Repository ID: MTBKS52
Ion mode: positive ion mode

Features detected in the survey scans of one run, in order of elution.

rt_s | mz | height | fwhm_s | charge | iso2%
1050 | 182.189 | 5.5e1 | 5 | - | -
1050 | 569.575 | 4.3e1 | 3 | - | -
1050 | 715.664 | 3.6e1 | 6 | - | -
1050 | 959.586 | 2.7e1 | 4 | - | -
1050 | 640.681 | 2.4e1 | 6 | - | -
1050 | 486.503 | 1.9e1 | 7 | - | -
1050 | 692.676 | 8.2e1 | 16 | - | -
1050 | 690.663 | 7.1e1 | 7 | - | -
1050 | 519.451 | 3.3e1 | 5 | - | -
1050 | 533.489 | 3.3e1 | 11 | - | -
1050 | 504.442 | 2.5e1 | 5 | - | -
1050 | 102.092 | 1.9e1 | 3 | - | -
1051 | 605.576 | 8.4e1 | 17 | - | -
1051 | 661.641 | 7.4e1 | 5 | - | -
1051 | 704.684 | 7.0e1 | 8 | - | -
1051 | 551.527 | 5.8e1 | 6 | - | -
1051 | 687.649 | 5.5e1 | 5 | - | -
1051 | 549.509 | 5.0e1 | 8 | - | -
1051 | 611.625 | 4.9e1 | 6 | - | -
1051 | 661.484 | 4.9e1 | 5 | - | -
1051 | 523.502 | 4.1e1 | 12 | - | -
1051 | 557.465 | 4.0e1 | 5 | - | -
1051 | 533.477 | 3.6e1 | 5 | - | -
1051 | 590.562 | 8.1e1 | 11 | - | -
1051 | 652.661 | 7.7e1 | 4 | - | -
1051 | 536.516 | 6.7e1 | 13 | - | -
1051 | 670.606 | 6.0e1 | 5 | - | -
1051 | 601.535 | 5.7e1 | 12 | - | -
1051 | 535.486 | 5.2e1 | 5 | - | -
1051 | 508.474 | 4.3e1 | 4 | - | -
1051 | 780.717 | 2.8e1 | 4 | - | -
1051 | 484.481 | 2.4e1 | 5 | - | -
1051 | 727.680 | 2.4e1 | 5 | - | -
1052 | 642.594 | 6.3e1 | 8 | - | -
1052 | 645.610 | 6.1e1 | 4 | - | -
1052 | 654.629 | 5.7e1 | 4 | - | -
1052 | 718.700 | 5.7e1 | 6 | - | -
1052 | 671.621 | 5.6e1 | 24 | - | -
1052 | 657.602 | 5.4e1 | 13 | - | -
1052 | 572.496 | 5.3e1 | 6 | - | -
1052 | 640.564 | 4.5e1 | 7 | - | -
1052 | 482.448 | 3.6e1 | 8 | - | -
1052 | 740.685 | 3.1e1 | 4 | - | -
1052 | 505.443 | 2.8e1 | 9 | - | -
1052 | 385.300 | 2.7e1 | 4 | - | -
1052 | 484.493 | 2.4e1 | 12 | - | -
1052 | 407.339 | 1.9e1 | 4 | - | -
1052 | 630.603 | 7.1e1 | 5 | - | -
1052 | 663.465 | 5.0e1 | 9 | - | -
1052 | 701.666 | 4.9e1 | 7 | - | -
1052 | 641.570 | 4.8e1 | 6 | - | -
1052 | 534.486 | 4.4e1 | 5 | - | -
1052 | 507.463 | 3.5e1 | 8 | - | -
1052 | 391.290 | 1.8e1 | 4 | - | -
1053 | 706.689 | 7.2e1 | 6 | - | -
1053 | 666.687 | 6.3e1 | 5 | - | -
1053 | 614.552 | 6.0e1 | 3 | - | -
1053 | 716.694 | 5.2e1 | 10 | - | -
1053 | 571.495 | 3.5e1 | 3 | - | -
1053 | 498.510 | 2.5e1 | 4 | - | -
1053 | 609.603 | 7.8e1 | 22 | - | -
1053 | 607.594 | 7.8e1 | 4 | - | -
1053 | 673.628 | 5.7e1 | 4 | - | -
1053 | 669.616 | 4.6e1 | 4 | - | -
1053 | 102.092 | 2.8e1 | 9 | - | -
1053 | 491.438 | 2.7e1 | 13 | - | -
1053 | 518.463 | 2.7e1 | 4 | - | -
1053 | 484.378 | 2.5e1 | 3 | - | -
1054 | 649.636 | 7.8e1 | 31 | - | -
1054 | 686.653 | 6.6e1 | 3 | - | -
1054 | 581.575 | 6.5e1 | 8 | - | -
1054 | 656.597 | 5.5e1 | 4 | - | -
1054 | 714.668 | 5.4e1 | 5 | - | -
1054 | 702.685 | 5.1e1 | 5 | - | -
1054 | 575.530 | 5.1e1 | 7 | - | -
1054 | 560.514 | 5.1e1 | 4 | - | -
1054 | 687.638 | 4.6e1 | 5 | - | -
1054 | 496.479 | 3.6e1 | 7 | - | -
1054 | 713.644 | 2.9e1 | 3 | - | -
1054 | 530.464 | 2.7e1 | 3 | - | -
1054 | 616.576 | 8.2e1 | 15 | - | -
1054 | 661.627 | 7.2e1 | 3 | - | -
1054 | 675.649 | 6.5e1 | 26 | - | -
1054 | 429.314 | 3.7e1 | 4 | - | -
1054 | 511.492 | 2.8e1 | 6 | - | -
1054 | 544.481 | 2.4e1 | 7 | - | -
1054 | 800.736 | 2.0e1 | 6 | - | -
1054 | 577.399 | 1.9e1 | 3 | - | -
1054 | 425.367 | 1.7e1 | 5 | - | -
1055 | 526.538 | 5.2e1 | 6 | - | -
1055 | 547.489 | 4.8e1 | 4 | - | -
1055 | 357.261 | 4.5e1 | 7 | - | -
1055 | 556.572 | 3.8e1 | 7 | - | -
1055 | 764.709 | 3.3e1 | 7 | - | -
1055 | 495.465 | 2.2e1 | 7 | - | -
1055 | 576.548 | 8.3e1 | 16 | - | -
1055 | 102.130 | 7.0e1 | 6 | - | -
1055 | 201.230 | 6.7e1 | 2 | - | -
1055 | 128.145 | 5.4e1 | 4 | - | -
1055 | 733.732 | 2.6e1 | 6 | - | -
1055 | 959.578 | 2.5e1 | 3 | - | -
1055 | 517.382 | 2.3e1 | 7 | - | -
1056 | 603.563 | 6.3e1 | 4 | - | -
1056 | 116.108 | 3.6e1 | 6 | - | -
1056 | 143.155 | 2.5e1 | 5 | - | -
1056 | 507.473 | 2.3e1 | 3 | - | -
1056 | 669.605 | 4.8e1 | 4 | - | -
1056 | 145.983 | 4.7e1 | 5 | - | -
1056 | 726.677 | 4.6e1 | 4 | - | -
1056 | 445.317 | 3.7e1 | 9 | - | -
1056 | 681.684 | 3.4e1 | 3 | - | -
1056 | 782.205 | 1.9e1 | 4 | - | -
1057 | 657.595 | 5.8e1 | 5 | - | -
1057 | 535.501 | 4.2e1 | 5 | - | -
1057 | 487.378 | 2.8e1 | 4 | - | -
1057 | 763.710 | 2.8e1 | 3 | - | -
1057 | 728.678 | 5.3e1 | 4 | - | -
1057 | 736.707 | 5.0e1 | 6 | - | -
1057 | 141.140 | 4.9e1 | 5 | - | -
1057 | 357.268 | 3.9e1 | 8 | - | -
1057 | 752.526 | 2.6e1 | 2 | - | -
1058 | 158.965 | 6.5e1 | 9 | - | -
1058 | 750.529 | 6.3e1 | 7 | - | -
1058 | 747.708 | 4.4e1 | 4 | - | -
1058 | 469.934 | 2.4e1 | 5 | - | -
1058 | 446.895 | 1.9e1 | 6 | - | -
1058 | 619.584 | 7.8e1 | 4 | - | -
1058 | 600.539 | 5.3e1 | 12 | - | -
1058 | 362.926 | 3.6e1 | 6 | - | -
1058 | 197.977 | 1.7e1 | 4 | - | -
1059 | 690.661 | 8.0e1 | 4 | - | -
1059 | 702.671 | 7.8e1 | 5 | - | -
1059 | 649.626 | 7.0e1 | 4 | - | -
1059 | 526.534 | 5.4e1 | 2 | - | -
1059 | 685.641 | 4.7e1 | 6 | - | -
1059 | 129.990 | 3.9e1 | 7 | - | -
1059 | 521.481 | 3.6e1 | 6 | - | -
1059 | 509.482 | 3.2e1 | 5 | - | -
1059 | 484.485 | 2.4e1 | 7 | - | -
1059 | 452.411 | 1.8e1 | 5 | - | -
1059 | 265.966 | 7.9e1 | 7 | - | -
1059 | 617.573 | 6.5e1 | 14 | - | -
1059 | 670.623 | 6.1e1 | 3 | - | -
1059 | 696.660 | 6.1e1 | 7 | - | -
1059 | 711.653 | 5.6e1 | 6 | - | -
1059 | 754.685 | 4.9e1 | 8 | - | -
1059 | 626.572 | 4.5e1 | 4 | - | -
1059 | 510.494 | 4.3e1 | 7 | - | -
1059 | 751.528 | 4.2e1 | 7 | - | -
1059 | 598.638 | 4.0e1 | 5 | - | -
1059 | 494.468 | 3.2e1 | 10 | - | -
1059 | 518.466 | 3.0e1 | 5 | - | -
1059 | 339.347 | 2.1e1 | 4 | - | -
1060 | 553.535 | 4.9e1 | 2 | - | -
1060 | 742.686 | 4.8e1 | 4 | - | -
1060 | 560.509 | 4.7e1 | 4 | - | -
1060 | 598.525 | 3.1e1 | 5 | - | -
1060 | 542.559 | 2.7e1 | 4 | - | -
1060 | 714.651 | 6.0e1 | 3 | - | -
1060 | 642.590 | 5.5e1 | 8 | - | -
1060 | 546.496 | 5.2e1 | 16 | - | -
1060 | 517.446 | 2.8e1 | 6 | - | -
1061 | 631.579 | 7.5e1 | 6 | - | -
1061 | 644.614 | 7.1e1 | 8 | - | -
1061 | 683.625 | 5.1e1 | 4 | - | -
1061 | 708.523 | 2.9e1 | 6 | - | -
1061 | 582.598 | 8.3e1 | 5 | 1 | -
1061 | 663.654 | 8.3e1 | 16 | - | -
1061 | 708.678 | 6.7e1 | 3 | - | -
1061 | 628.581 | 5.8e1 | 7 | - | -
1061 | 567.562 | 5.6e1 | 7 | - | -
1061 | 712.657 | 5.6e1 | 9 | - | -
1061 | 701.663 | 5.4e1 | 9 | - | -
1061 | 558.503 | 4.5e1 | 9 | - | -
1061 | 559.494 | 4.5e1 | 6 | - | -
1061 | 523.495 | 4.1e1 | 12 | - | -
1062 | 677.656 | 7.4e1 | 4 | - | -
1062 | 526.529 | 4.9e1 | 4 | - | -
1062 | 730.693 | 4.3e1 | 4 | - | -
1062 | 496.474 | 3.7e1 | 6 | - | -
1062 | 401.288 | 3.6e1 | 15 | - | -
1062 | 723.707 | 3.2e1 | 4 | - | -
1062 | 597.511 | 3.2e1 | 6 | - | -
1062 | 506.468 | 2.9e1 | 4 | - | -
1062 | 102.131 | 2.2e1 | 3 | - | -
1062 | 550.533 | 8.5e1 | 42 | - | -
1062 | 672.636 | 8.0e1 | 6 | - | -
1062 | 593.583 | 7.9e1 | 9 | - | -
1062 | 538.532 | 7.8e1 | 32 | - | -
1062 | 680.676 | 7.7e1 | 4 | - | -
1062 | 645.600 | 7.6e1 | 15 | - | -
1062 | 659.612 | 6.8e1 | 7 | - | -
1062 | 629.570 | 6.6e1 | 10 | - | -
1062 | 688.656 | 6.5e1 | 5 | - | -
1062 | 522.504 | 5.7e1 | 17 | - | -
1062 | 572.496 | 5.0e1 | 6 | - | -
1062 | 543.474 | 3.3e1 | 6 | - | -
1062 | 380.341 | 2.1e1 | 11 | - | -
1062 | 513.419 | 1.7e1 | 5 | - | -
1063 | 633.604 | 8.5e1 | 20 | - | -
